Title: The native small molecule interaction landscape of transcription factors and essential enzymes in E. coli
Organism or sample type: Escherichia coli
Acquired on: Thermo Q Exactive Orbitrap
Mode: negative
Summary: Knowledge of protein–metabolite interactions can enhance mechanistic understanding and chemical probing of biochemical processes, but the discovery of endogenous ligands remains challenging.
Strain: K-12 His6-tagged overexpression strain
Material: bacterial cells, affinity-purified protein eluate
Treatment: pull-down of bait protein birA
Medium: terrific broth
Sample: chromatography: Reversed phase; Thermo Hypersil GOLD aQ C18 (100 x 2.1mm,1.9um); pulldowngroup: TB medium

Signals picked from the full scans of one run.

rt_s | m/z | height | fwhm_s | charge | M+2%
298 | 201.149 | 1.9e4 | 17 | - | -
298 | 162.048 | 1.7e4 | 212 | - | -
299 | 125.899 | 8.4e4 | 14 | - | -
299 | 214.942 | 1.8e4 | 34 | - | -
300 | 234.932 | 2.0e4 | 132 | - | -
300 | 177.055 | 1.9e4 | 264 | - | -
300 | 209.154 | 1.7e4 | 14 | - | -
300 | 154.964 | 1.6e4 | 36 | - | -
300 | 191.070 | 1.3e4 | 5 | - | -
301 | 107.016 | 1.4e4 | 10 | - | -
303 | 357.192 | 1.5e4 | 24 | - | -
304 | 189.127 | 1.9e4 | 205 | - | -
304 | 207.102 | 1.6e4 | 79 | - | -
305 | 271.191 | 2.6e4 | 11 | - | -
305 | 341.160 | 2.0e4 | 76 | - | -
305 | 223.097 | 1.5e4 | 36 | - | -
305 | 251.128 | 1.4e4 | 24 | - | -
307 | 155.030 | 4.2e4 | 8 | - | -
308 | 373.186 | 2.4e4 | 94 | - | -
308 | 331.139 | 2.3e4 | 116 | - | -
308 | 405.213 | 1.5e4 | 10 | - | -
308 | 162.981 | 1.4e4 | 13 | - | -
308 | 186.084 | 1.3e4 | 18 | - | -
309 | 116.042 | 1.5e4 | 14 | - | -
309 | 259.155 | 1.5e4 | 13 | - | -
309 | 293.124 | 1.5e4 | 11 | - | -
310 | 173.956 | 1.1e5 | 201 | 1 | -
310 | 235.953 | 8.7e4 | 28 | - | -
310 | 163.024 | 4.4e4 | 73 | - | -
310 | 166.983 | 3.3e4 | 180 | - | -
310 | 162.018 | 1.9e4 | 231 | - | -
310 | 305.124 | 1.9e4 | 52 | - | -
310 | 219.050 | 1.8e4 | 41 | - | -
310 | 194.988 | 1.7e4 | 15 | - | -
310 | 311.150 | 1.7e4 | 11 | - | -
310 | 257.066 | 1.6e4 | 10 | - | -
310 | 275.150 | 1.6e4 | 17 | - | -
312 | 125.899 | 8.8e4 | 24 | - | -
312 | 174.954 | 8.1e4 | 215 | - | -
312 | 191.019 | 7.8e4 | 18 | - | -
312 | 155.946 | 5.9e4 | 250 | - | -
312 | 313.931 | 4.1e4 | 25 | - | -
312 | 118.997 | 3.8e4 | 28 | - | -
312 | 391.197 | 3.3e4 | 68 | - | -
312 | 351.860 | 3.0e4 | 27 | - | -
312 | 134.046 | 2.3e4 | 222 | - | -
312 | 343.176 | 2.0e4 | 19 | - | -
312 | 249.097 | 1.9e4 | 27 | - | -
312 | 269.077 | 1.9e4 | 23 | - | -
312 | 359.171 | 1.9e4 | 85 | - | -
312 | 127.002 | 1.7e4 | 206 | - | -
312 | 150.956 | 1.7e4 | 19 | - | -
312 | 387.202 | 1.7e4 | 14 | - | -
312 | 180.998 | 1.7e4 | 9 | - | -
313 | 196.894 | 2.8e4 | 11 | - | -
313 | 368.870 | 2.5e4 | 20 | - | -
313 | 166.992 | 2.1e4 | 8 | - | -
313 | 212.092 | 1.8e4 | 20 | - | -
313 | 117.045 | 1.7e4 | 17 | - | -
314 | 294.830 | 4.8e4 | 10 | - | -
314 | 176.935 | 3.9e4 | 17 | - | -
314 | 158.992 | 2.2e4 | 22 | - | -
314 | 193.035 | 2.1e4 | 121 | - | -
314 | 168.056 | 1.6e4 | 23 | - | -
314 | 149.078 | 1.6e4 | 8 | - | -
315 | 207.050 | 2.4e4 | 200 | - | -
315 | 314.033 | 1.4e4 | 13 | - | -
317 | 256.846 | 5.7e4 | 22 | - | -
317 | 214.859 | 4.2e4 | 25 | - | -
317 | 146.045 | 2.4e4 | 283 | - | -
317 | 281.139 | 1.7e4 | 78 | - | -
317 | 188.100 | 1.6e4 | 25 | - | -
318 | 218.852 | 2.4e4 | 14 | - | -
318 | 125.034 | 1.6e4 | 15 | - | -
319 | 217.853 | 8.6e4 | 22 | - | -
319 | 240.087 | 6.2e4 | 17 | - | -
319 | 178.843 | 4.1e4 | 27 | - | -
319 | 180.841 | 3.9e4 | 24 | - | -
319 | 340.794 | 3.2e4 | 22 | - | -
319 | 116.893 | 3.1e4 | 29 | - | -
319 | 338.795 | 2.0e4 | 19 | - | -
319 | 157.013 | 2.0e4 | 19 | - | -
319 | 221.066 | 2.0e4 | 18 | - | -
319 | 210.040 | 1.7e4 | 10 | - | -
319 | 144.054 | 1.7e4 | 13 | - | -
319 | 343.139 | 1.6e4 | 31 | - | -
321 | 204.945 | 3.4e4 | 5 | - | -
321 | 337.796 | 1.9e4 | 16 | - | -
321 | 330.308 | 1.7e4 | 51 | - | -
322 | 116.961 | 3.2e4 | 38 | - | -
322 | 278.828 | 2.0e4 | 22 | - | -
322 | 242.103 | 1.7e4 | 20 | - | -
322 | 150.063 | 1.5e4 | 18 | - | -
323 | 128.070 | 2.2e4 | 264 | - | -
324 | 119.052 | 1.2e5 | 44 | - | -
324 | 156.920 | 6.1e4 | 67 | - | -
324 | 144.102 | 2.1e4 | 14 | - | -
324 | 255.160 | 2.1e4 | 98 | - | -
326 | 138.909 | 2.3e4 | 46 | - | -
326 | 300.810 | 2.2e4 | 34 | - | -
326 | 170.035 | 1.7e4 | 9 | - | -
326 | 189.127 | 1.6e4 | 19 | - | -
327 | 241.870 | 2.1e4 | 43 | - | -
327 | 195.138 | 1.7e4 | 25 | - | -
327 | 117.045 | 1.6e4 | 8 | - | -
328 | 135.047 | 2.0e4 | 60 | - | -
328 | 209.117 | 1.8e4 | 57 | - | -
328 | 218.895 | 1.7e4 | 19 | - | -
329 | 178.902 | 8.1e4 | 99 | - | -
329 | 285.207 | 2.5e4 | 10 | - | -
329 | 109.039 | 1.7e4 | 16 | - | -
329 | 193.050 | 1.6e4 | 16 | - | -
329 | 341.197 | 1.5e4 | 14 | - | -
329 | 107.016 | 1.2e4 | 15 | - | -
331 | 262.852 | 1.8e4 | 25 | - | -
331 | 139.050 | 1.7e4 | 44 | - | -
331 | 287.150 | 1.4e4 | 11 | - | -
332 | 215.164 | 6.3e4 | 9 | - | -
332 | 387.202 | 1.3e4 | 8 | - | -
332 | 230.944 | 1.3e4 | 9 | - | -
333 | 165.091 | 1.9e4 | 50 | - | -
334 | 244.874 | 6.0e4 | 48 | - | -
334 | 341.288 | 1.9e4 | 42 | - | -
334 | 127.014 | 1.8e4 | 73 | - | -
334 | 225.185 | 1.6e4 | 37 | - | -
336 | 1381.967 | 1.7e4 | 19 | - | -
336 | 186.084 | 1.4e4 | 10 | - | -
337 | 167.037 | 7.3e4 | 41 | - | -
337 | 150.008 | 2.8e4 | 75 | - | -
338 | 277.144 | 7.4e4 | 6 | - | -
338 | 149.079 | 1.4e4 | 19 | - | -
340 | 284.867 | 4.3e4 | 46 | - | -
340 | 299.186 | 2.5e4 | 92 | - | -
340 | 311.150 | 1.4e4 | 14 | - | -
341 | 137.096 | 1.8e4 | 42 | - | -
341 | 233.190 | 1.5e4 | 11 | - | -
341 | 281.160 | 1.4e4 | 19 | - | -
341 | 219.050 | 1.4e4 | 11 | - | -
342 | 327.254 | 2.0e4 | 10 | - | -
343 | 122.966 | 6.8e4 | 39 | - | -
343 | 456.803 | 1.6e4 | 19 | - | -
343 | 293.175 | 1.6e4 | 30 | - | -
343 | 324.859 | 1.4e4 | 15 | - | -
345 | 244.985 | 1.2e5 | 11 | - | -
345 | 180.988 | 7.8e4 | 15 | - | -
345 | 294.903 | 3.1e4 | 34 | - | -
345 | 163.078 | 2.1e4 | 39 | - | -
345 | 350.838 | 1.7e4 | 29 | - | -
345 | 170.035 | 1.5e4 | 14 | - | -
346 | 207.102 | 1.8e4 | 24 | - | -
347 | 160.083 | 3.7e4 | 17 | - | -
347 | 330.308 | 1.6e4 | 13 | - | -
347 | 149.096 | 1.4e4 | 13 | - | -
348 | 161.063 | 2.8e4 | 59 | - | -
348 | 166.956 | 2.2e4 | 25 | - | -
348 | 440.860 | 1.9e4 | 22 | - | -
348 | 117.044 | 1.6e4 | 17 | - | -
348 | 201.149 | 1.5e4 | 28 | - | -
348 | 271.082 | 1.2e4 | 11 | - | -
350 | 125.899 | 7.2e4 | 25 | - | -
350 | 334.896 | 6.1e4 | 28 | - | -
350 | 390.831 | 2.5e4 | 36 | - | -
350 | 331.139 | 1.8e4 | 8 | - | -
350 | 311.150 | 1.7e4 | 17 | - | -
350 | 224.915 | 1.4e4 | 15 | - | -
351 | 140.977 | 2.2e4 | 31 | - | -
352 | 190.954 | 2.5e4 | 39 | - | -
352 | 269.175 | 1.8e4 | 44 | - | -
352 | 144.974 | 1.7e4 | 33 | - | -
354 | 400.867 | 3.7e4 | 27 | - | -
354 | 184.967 | 3.7e4 | 39 | - | -
354 | 172.105 | 2.7e4 | 311 | - | -
354 | 206.949 | 1.6e4 | 17 | - | -
355 | 188.938 | 5.4e4 | 41 | - | -
355 | 147.080 | 2.2e4 | 19 | - | -
355 | 188.100 | 1.6e4 | 24 | - | -
356 | 168.056 | 2.2e4 | 33 | - | -
356 | 371.171 | 1.7e4 | 19 | - | -
357 | 210.040 | 1.7e4 | 18 | - | -
357 | 341.288 | 1.4e4 | 8 | - | -
360 | 237.113 | 3.6e4 | 15 | - | -
360 | 174.949 | 2.0e4 | 24 | - | -
360 | 234.932 | 1.8e4 | 33 | - | -
360 | 145.068 | 1.6e4 | 22 | - | -
360 | 170.035 | 1.6e4 | 13 | - | -
361 | 175.086 | 3.2e4 | 10 | - | -
362 | 125.899 | 8.6e4 | 30 | - | -
362 | 271.191 | 5.0e4 | 13 | - | -
364 | 195.138 | 2.2e4 | 20 | - | -
364 | 359.171 | 1.6e4 | 17 | - | -
364 | 224.027 | 1.5e4 | 11 | - | -
365 | 223.097 | 1.6e4 | 11 | - | -
366 | 165.003 | 2.4e4 | 139 | - | -
366 | 221.081 | 2.2e4 | 5 | - | -
368 | 233.066 | 2.0e4 | 28 | - | -
368 | 177.055 | 1.7e4 | 6 | - | -
369 | 166.992 | 5.5e4 | 10 | - | -
369 | 191.055 | 4.5e4 | 179 | - | -
369 | 156.943 | 4.2e4 | 87 | - | -
369 | 153.966 | 2.5e4 | 199 | - | -
369 | 150.956 | 2.0e4 | 16 | - | -
369 | 230.945 | 2.0e4 | 25 | - | -
369 | 271.155 | 1.8e4 | 9 | - | -
370 | 171.977 | 2.9e4 | 208 | - | -
370 | 165.091 | 1.7e4 | 8 | - | -
371 | 270.207 | 5.3e4 | 5 | - | -
371 | 195.050 | 2.4e4 | 112 | - | -
371 | 144.073 | 2.1e4 | 268 | - | -
373 | 327.181 | 8.9e4 | 9 | - | -
373 | 208.934 | 5.4e4 | 34 | - | -
373 | 290.893 | 4.8e4 | 20 | - | -
373 | 202.108 | 2.1e4 | 13 | - | -
373 | 293.124 | 2.1e4 | 30 | - | -
373 | 303.108 | 2.0e4 | 20 | - | -
373 | 162.048 | 2.0e4 | 68 | - | -
374 | 297.170 | 3.4e4 | 24 | - | -
374 | 131.053 | 2.1e4 | 278 | - | -
374 | 196.884 | 1.8e4 | 8 | - | -
375 | 130.086 | 4.6e4 | 391 | - | -
375 | 196.894 | 4.3e4 | 19 | - | -
375 | 176.935 | 2.6e4 | 13 | - | -
375 | 371.207 | 1.9e4 | 13 | - | -
376 | 193.089 | 1.0e5 | 6 | - | -
376 | 205.071 | 4.6e4 | 279 | - | -
376 | 394.763 | 3.5e4 | 40 | - | -
376 | 242.066 | 3.1e4 | 283 | - | -
376 | 368.870 | 3.0e4 | 14 | - | -
376 | 396.762 | 2.6e4 | 22 | - | -
376 | 253.082 | 2.3e4 | 21 | - | -
378 | 235.953 | 1.1e5 | 26 | - | -
378 | 274.880 | 9.3e4 | 36 | - | -
378 | 241.976 | 8.7e4 | 61 | - | -
378 | 256.846 | 6.6e4 | 65 | - | -
378 | 135.029 | 6.6e4 | 189 | - | -
378 | 270.888 | 6.4e4 | 31 | - | -
378 | 400.762 | 6.3e4 | 46 | - | -
378 | 270.904 | 6.2e4 | 57 | - | -
378 | 398.761 | 5.7e4 | 27 | - | -
378 | 372.808 | 5.2e4 | 14 | - | -
378 | 175.024 | 4.0e4 | 93 | - | -
378 | 300.018 | 3.5e4 | 60 | - | -
378 | 399.762 | 3.3e4 | 27 | - | -
378 | 186.040 | 3.2e4 | 110 | - | -
378 | 292.836 | 2.9e4 | 5 | - | -
378 | 402.764 | 2.8e4 | 24 | - | -
378 | 165.058 | 2.6e4 | 33 | - | -
378 | 158.992 | 2.6e4 | 53 | - | -
378 | 152.070 | 2.3e4 | 231 | - | -
378 | 181.013 | 2.2e4 | 16 | - | -
378 | 269.077 | 2.2e4 | 37 | - | -
378 | 242.103 | 2.1e4 | 9 | - | -
378 | 301.038 | 2.1e4 | 16 | - | -
378 | 168.102 | 1.9e4 | 208 | - | -
379 | 236.979 | 1.1e5 | 10 | - | -
379 | 286.002 | 4.5e4 | 62 | - | -
379 | 218.852 | 4.3e4 | 65 | - | -
379 | 146.992 | 3.3e4 | 72 | - | -
379 | 161.035 | 2.4e4 | 192 | - | -
379 | 127.002 | 2.1e4 | 54 | - | -
379 | 149.079 | 1.8e4 | 11 | - | -
380 | 214.859 | 7.8e4 | 75 | - | -
380 | 397.762 | 3.8e4 | 53 | - | -
380 | 316.779 | 2.9e4 | 17 | - | -
380 | 357.228 | 2.8e4 | 12 | - | -
380 | 314.033 | 2.2e4 | 14 | - | -
380 | 162.018 | 2.2e4 | 35 | - | -
383 | 334.797 | 5.1e4 | 52 | - | -
383 | 336.795 | 3.3e4 | 39 | - | -
383 | 143.914 | 2.5e4 | 17 | - | -
383 | 231.050 | 2.2e4 | 18 | - | -
383 | 240.087 | 2.2e4 | 25 | - | -
384 | 125.899 | 7.9e4 | 14 | - | -
384 | 255.196 | 7.2e4 | 53 | - | -
384 | 294.982 | 5.7e4 | 14 | - | -
384 | 369.300 | 4.6e4 | 9 | - | -
384 | 249.149 | 2.5e4 | 242 | - | -
384 | 234.157 | 2.3e4 | 297 | - | -
385 | 285.207 | 3.8e4 | 46 | - | -
385 | 185.111 | 2.3e4 | 300 | - | -
385 | 224.027 | 1.9e4 | 18 | - | -
386 | 221.117 | 2.3e4 | 10 | - | -
386 | 158.089 | 2.0e4 | 14 | - | -
388 | 163.087 | 3.3e4 | 339 | - | -
388 | 150.055 | 2.3e4 | 237 | - | -
388 | 359.207 | 1.8e4 | 10 | - | -
389 | 337.796 | 5.2e4 | 58 | - | -
389 | 218.104 | 4.9e4 | 9 | - | -
389 | 225.149 | 4.0e4 | 54 | - | -
389 | 342.798 | 3.1e4 | 42 | - | -
389 | 133.068 | 2.7e4 | 19 | - | -
389 | 179.034 | 2.5e4 | 202 | - | -
389 | 146.045 | 2.4e4 | 38 | - | -
389 | 138.909 | 2.0e4 | 15 | - | -
390 | 236.105 | 1.1e5 | 5 | - | -
390 | 221.154 | 8.3e4 | 5 | - | -
390 | 241.870 | 5.6e4 | 60 | - | -
390 | 209.154 | 4.1e4 | 17 | - | -
390 | 163.039 | 4.1e4 | 384 | - | -
390 | 339.796 | 3.9e4 | 46 | - | -
390 | 242.867 | 3.4e4 | 46 | - | -
390 | 318.848 | 2.8e4 | 34 | - | -
390 | 242.220 | 2.3e4 | 22 | - | -
391 | 125.899 | 8.9e4 | 7 | - | -
391 | 340.795 | 8.0e4 | 57 | - | -
391 | 295.155 | 5.3e4 | 9 | - | -
391 | 341.233 | 4.5e4 | 19 | - | -
391 | 176.894 | 3.6e4 | 34 | - | -
391 | 387.202 | 2.7e4 | 54 | - | -
391 | 262.852 | 2.6e4 | 35 | - | -
391 | 316.847 | 2.6e4 | 22 | - | -
391 | 329.233 | 2.5e4 | 9 | - | -
393 | 147.083 | 6.1e4 | 31 | - | -
393 | 293.124 | 2.4e4 | 9 | - | -
393 | 385.186 | 2.3e4 | 17 | - | -
393 | 260.852 | 2.3e4 | 10 | - | -
393 | 227.056 | 2.1e4 | 12 | - | -
394 | 241.038 | 7.7e4 | 29 | - | -
394 | 235.871 | 3.6e4 | 47 | - | -
394 | 243.872 | 2.3e4 | 12 | - | -
394 | 153.966 | 2.0e4 | 6 | - | -
395 | 280.983 | 1.1e5 | 7 | - | -
395 | 262.976 | 1.1e5 | 6 | - | -
395 | 170.995 | 4.0e4 | 153 | - | -
395 | 177.094 | 3.4e4 | 26 | - | -
395 | 229.127 | 2.4e4 | 16 | - | -
395 | 165.058 | 2.2e4 | 11 | - | -
395 | 201.149 | 2.2e4 | 11 | - | -
395 | 144.102 | 2.2e4 | 20 | - | -
395 | 271.155 | 2.0e4 | 10 | - | -
396 | 344.979 | 1.1e5 | 7 | - | -
396 | 250.144 | 1.1e5 | 9 | - | -
396 | 338.795 | 5.5e4 | 52 | - | -
396 | 397.186 | 4.2e4 | 9 | - | -
396 | 331.000 | 3.2e4 | 316 | - | -
396 | 152.985 | 2.5e4 | 129 | - | -
396 | 257.175 | 2.2e4 | 9 | - | -
397 | 355.204 | 1.1e5 | 6 | - | -
397 | 262.818 | 7.3e4 | 77 | - | -
397 | 411.347 | 5.5e4 | 5 | - | -
397 | 145.013 | 3.3e4 | 101 | - | -
397 | 162.981 | 2.6e4 | 55 | - | -
397 | 297.170 | 2.5e4 | 6 | - | -
397 | 198.149 | 2.4e4 | 5 | - | -
399 | 217.180 | 3.9e4 | 9 | - | -
399 | 301.038 | 3.6e4 | 27 | - | -
400 | 125.899 | 1.0e5 | 10 | - | -
400 | 235.133 | 2.7e4 | 312 | - | -
400 | 257.239 | 2.0e4 | 19 | - | -
401 | 325.238 | 3.7e4 | 10 | - | -
401 | 463.291 | 2.4e4 | 7 | - | -
401 | 162.019 | 2.1e4 | 7 | - | -
401 | 225.025 | 1.9e4 | 10 | - | -
402 | 197.154 | 5.2e4 | 22 | - | -
402 | 133.065 | 3.0e4 | 10 | - | -
402 | 227.985 | 2.8e4 | 42 | - | -
402 | 145.031 | 2.7e4 | 263 | - | -
404 | 315.254 | 4.2e4 | 12 | - | -
404 | 127.002 | 2.2e4 | 11 | - | -
405 | 399.275 | 3.9e4 | 6 | - | -
405 | 316.779 | 2.4e4 | 12 | - | -
406 | 270.215 | 3.5e4 | 43 | - | -
406 | 297.047 | 2.2e4 | 9 | - | -
407 | 125.899 | 1.1e5 | 5 | - | -
407 | 383.280 | 6.1e4 | 15 | - | -
407 | 453.395 | 5.4e4 | 5 | - | -
407 | 260.818 | 4.5e4 | 78 | - | -
407 | 311.223 | 4.2e4 | 46 | - | -
407 | 116.961 | 3.7e4 | 75 | - | -
407 | 191.111 | 3.6e4 | 25 | - | -
407 | 150.055 | 2.3e4 | 10 | - | -
409 | 327.254 | 5.7e4 | 5 | - | -
409 | 241.180 | 5.1e4 | 63 | - | -
409 | 286.976 | 5.0e4 | 6 | - | -
409 | 248.080 | 4.2e4 | 7 | - | -
409 | 211.170 | 2.8e4 | 10 | - | -
410 | 131.016 | 2.8e4 | 260 | - | -
410 | 188.092 | 2.7e4 | 33 | - | -
410 | 339.181 | 2.6e4 | 7 | - | -
411 | 125.899 | 1.2e5 | 9 | - | -
411 | 194.071 | 9.7e4 | 7 | - | -
411 | 177.040 | 8.2e4 | 17 | - | -
411 | 245.154 | 6.3e4 | 7 | - | -
411 | 380.032 | 3.5e4 | 35 | - | -
411 | 176.894 | 3.1e4 | 6 | - | -
411 | 235.097 | 2.8e4 | 6 | - | -
411 | 234.157 | 2.3e4 | 9 | - | -
412 | 179.055 | 9.6e4 | 10 | - | -
412 | 150.008 | 3.1e4 | 10 | - | -
412 | 224.027 | 2.4e4 | 25 | - | -
412 | 168.102 | 2.3e4 | 21 | - | -
414 | 475.245 | 8.4e4 | 6 | - | -
414 | 279.127 | 7.4e4 | 25 | - | -
414 | 387.311 | 4.9e4 | 5 | - | -
414 | 401.327 | 2.9e4 | 326 | - | -
414 | 303.108 | 2.8e4 | 24 | - | -
414 | 185.111 | 2.7e4 | 25 | - | -
414 | 173.099 | 2.5e4 | 22 | - | -
414 | 399.762 | 2.4e4 | 5 | - | -
415 | 281.143 | 1.2e5 | 11 | - | -
415 | 169.848 | 6.8e4 | 51 | - | -
